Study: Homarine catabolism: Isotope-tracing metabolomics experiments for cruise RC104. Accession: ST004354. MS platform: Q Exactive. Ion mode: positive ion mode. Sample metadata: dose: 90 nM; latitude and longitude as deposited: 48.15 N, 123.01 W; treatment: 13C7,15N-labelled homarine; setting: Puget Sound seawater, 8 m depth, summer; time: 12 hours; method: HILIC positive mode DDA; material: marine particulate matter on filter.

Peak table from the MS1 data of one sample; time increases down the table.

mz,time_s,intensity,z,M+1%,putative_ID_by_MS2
314.000,718,5.5e4,-,-,
133.061,718,4.0e4,-,-,
90.055,721,6.8e4,-,-,
135.047,722,6.9e4,-,-,
314.997,722,6.8e4,-,-,
123.049,722,3.9e4,-,-,
106.050,728,5.4e4,-,-,
216.063,729,6.7e4,-,-,
151.070,731,1.0e5,-,-,
175.071,731,4.2e4,-,-,
102.055,732,9.8e4,-,-,
152.067,732,9.2e4,-,-,
148.060,733,2.4e6,1,7,glutamic acid; C5H9NO4 [M+H]+
154.074,733,6.0e5,-,-,
130.050,733,5.2e5,1,7,
153.077,733,4.3e5,-,-,
84.045,733,2.9e5,1,9,
149.057,733,2.6e5,1,17,
89.055,733,1.1e5,-,-,
136.064,733,1.1e5,-,-,
153.071,733,1.0e5,-,-,
252.083,733,1.0e5,1,11,
135.067,733,8.6e4,-,-,
211.056,733,8.3e4,-,-,
88.058,733,7.5e4,-,-,
151.070,735,1.0e5,-,-,
152.074,735,7.6e4,-,-,
131.047,735,6.0e4,1,16,
104.107,736,9.9e4,1,8,
162.076,744,6.3e4,-,-,
166.046,748,7.5e5,-,-,
176.103,748,6.0e4,-,-,Citrulline; C6H13N3O3 [M+H]+
122.006,752,1.7e5,-,-,
184.073,754,6.1e5,1,6,C5H15NO4P+
199.006,754,5.6e4,-,-,
221.023,755,4.5e4,-,-,
73.532,757,5.3e4,-,-,
180.044,761,3.7e5,-,-,
134.045,764,5.8e4,-,-,
284.988,764,4.6e4,-,-,
240.998,768,4.5e4,-,-,
195.974,768,4.3e4,-,-,
396.970,771,4.0e4,1,40,
122.006,774,1.6e5,-,-,
118.086,779,1.3e5,-,-,
135.047,779,1.2e5,-,-,
168.044,785,1.1e5,1,7,
140.021,785,1.1e5,-,-,
73.532,788,4.4e4,-,-,
143.011,789,5.9e4,-,-,
197.008,794,3.9e5,-,-,
275.171,794,6.0e4,1,12,
231.983,796,9.7e4,-,-,
303.177,799,9.4e4,1,15,
166.046,800,7.7e5,-,-,
261.156,803,7.9e4,1,13,
139.018,809,2.7e6,-,-,
328.977,825,4.1e4,-,-,
95.050,828,4.9e4,-,-,
166.046,830,7.3e5,-,-,
259.147,830,1.9e5,-,-,
158.015,838,4.3e4,-,-,
155.982,840,1.8e5,1,17,
116.002,842,9.2e4,-,-,
95.050,842,5.8e4,-,-,
73.532,846,5.3e4,-,-,
195.974,848,5.1e4,-,-,
118.086,850,2.2e5,-,-,
135.047,850,2.1e5,-,-,
339.264,850,8.3e4,-,-,
132.102,850,6.4e4,-,-,
102.022,850,4.2e4,-,-,
95.050,853,4.7e4,-,-,
165.064,857,5.2e4,-,-,
166.046,862,7.4e5,-,-,
224.979,863,7.5e4,-,-,
204.995,865,8.2e4,-,-,
384.934,865,5.3e4,-,-,
95.050,866,4.8e4,-,-,
223.005,872,7.2e4,-,-,
244.023,875,2.6e6,1,10,
465.925,875,1.2e6,1,16,
292.942,875,4.5e5,1,3,
366.909,875,3.0e5,-,-,
333.968,875,2.2e5,-,-,
365.011,875,1.6e5,-,-,
111.039,875,1.2e5,-,-,
407.936,875,9.8e4,-,-,
711.891,875,8.4e4,-,-,
420.901,875,7.4e4,-,-,
367.958,875,6.0e4,-,-,
261.004,875,4.6e4,1,16,
460.982,875,4.1e4,-,-,
261.997,875,4.0e4,-,-,
133.028,876,7.7e6,1,0,
248.021,876,4.5e6,1,0,
363.015,876,1.2e6,-,-,
276.964,876,1.1e6,1,12,
391.958,876,9.6e5,1,14,
593.003,876,8.6e5,1,6,
230.995,876,8.4e5,-,-,
478.009,876,7.7e5,1,4,
317.991,876,5.7e5,-,-,
707.997,876,5.1e5,1,9,
580.919,876,4.6e5,1,18,
350.931,876,4.3e5,1,15,
218.975,876,4.2e5,1,5,
695.913,876,3.5e5,1,19,
481.903,876,2.2e5,1,5,
822.991,876,1.8e5,1,24,
294.975,876,1.7e5,1,12,
810.907,876,1.6e5,1,20,
60.045,876,1.2e5,-,-,
596.897,876,1.2e5,-,-,
252.977,876,1.2e5,-,-,
368.942,876,1.1e5,1,15,
319.988,876,1.0e5,-,-,
232.991,876,7.3e4,-,-,
223.005,876,6.7e4,-,-,
575.976,876,6.7e4,-,-,
134.025,876,5.7e4,-,-,
249.021,876,5.3e4,-,-,
161.970,876,5.2e4,-,-,
368.905,876,4.6e4,-,-,
202.997,878,1.6e6,1,12,
95.044,878,2.3e5,-,-,
82.014,878,1.4e5,-,-,
134.027,878,6.3e4,-,-,
161.059,878,4.8e4,-,-,
60.058,878,4.2e4,-,-,
137.983,879,1.3e5,-,-,
294.938,879,5.0e4,-,-,
260.001,880,7.1e5,-,-,
221.008,880,5.0e5,1,12,
278.962,880,1.7e5,-,-,
94.547,880,1.7e5,-,-,
122.547,880,1.2e5,-,-,
236.985,880,1.0e5,-,-,
318.991,880,7.0e4,-,-,
494.868,880,6.4e4,-,-,
262.034,880,6.2e4,-,-,
95.050,880,5.2e4,-,-,
264.013,880,4.6e4,-,-,
252.964,880,4.1e4,-,-,
60.064,882,1.2e5,-,-,
245.027,882,1.1e5,-,-,
293.991,882,5.6e4,-,-,
367.971,882,4.5e4,-,-,
246.028,882,4.1e4,-,-,
61.040,882,4.0e4,-,-,
94.546,883,1.9e5,-,-,
204.000,883,5.9e4,-,-,
470.881,883,4.1e4,-,-,
73.532,884,5.4e4,-,-,
204.995,886,1.8e5,-,-,
141.000,886,9.3e4,-,-,
215.081,897,8.3e4,-,-,
284.003,899,5.0e4,-,-,
224.979,902,8.2e4,1,16,
299.981,904,4.3e4,-,-,
348.967,905,6.0e4,-,-,
95.050,908,4.9e4,-,-,
318.112,913,1.0e5,1,12,
95.050,913,8.1e4,-,-,
198.185,913,5.1e4,-,-,
84.012,924,5.6e4,-,-,
182.031,935,1.2e5,-,-,
165.064,951,4.9e4,-,-,
95.050,958,5.9e4,-,-,
195.974,970,5.1e4,-,-,
140.997,975,5.8e4,-,-,
95.050,980,6.5e4,-,-,
166.046,986,6.9e5,-,-,
73.532,988,4.1e4,-,-,
165.064,993,5.0e4,-,-,
166.046,995,6.8e5,-,-,
165.064,1004,4.9e4,-,-,
95.050,1008,6.6e4,-,-,
95.050,1024,7.9e4,-,-,
95.050,1028,7.1e4,-,-,
165.064,1031,4.5e4,-,-,
198.009,1032,4.2e4,-,-,
95.050,1049,6.9e4,-,-,
84.012,1053,5.4e4,-,-,
166.046,1058,7.0e5,-,-,
165.064,1061,4.6e4,-,-,
95.050,1067,7.1e4,-,-,
166.046,1073,6.8e5,-,-,
95.050,1076,7.5e4,-,-,
96.081,1092,1.4e5,-,-,
95.050,1103,8.2e4,-,-,
166.071,1104,5.8e4,-,-,
165.064,1106,4.8e4,-,-,
102.022,1113,5.9e4,-,-,
95.050,1124,1.0e5,-,-,
339.264,1125,8.6e4,-,-,
102.128,1125,5.3e4,-,-,
165.064,1125,4.9e4,-,-,
96.081,1127,1.4e5,-,-,
165.064,1142,5.0e4,-,-,
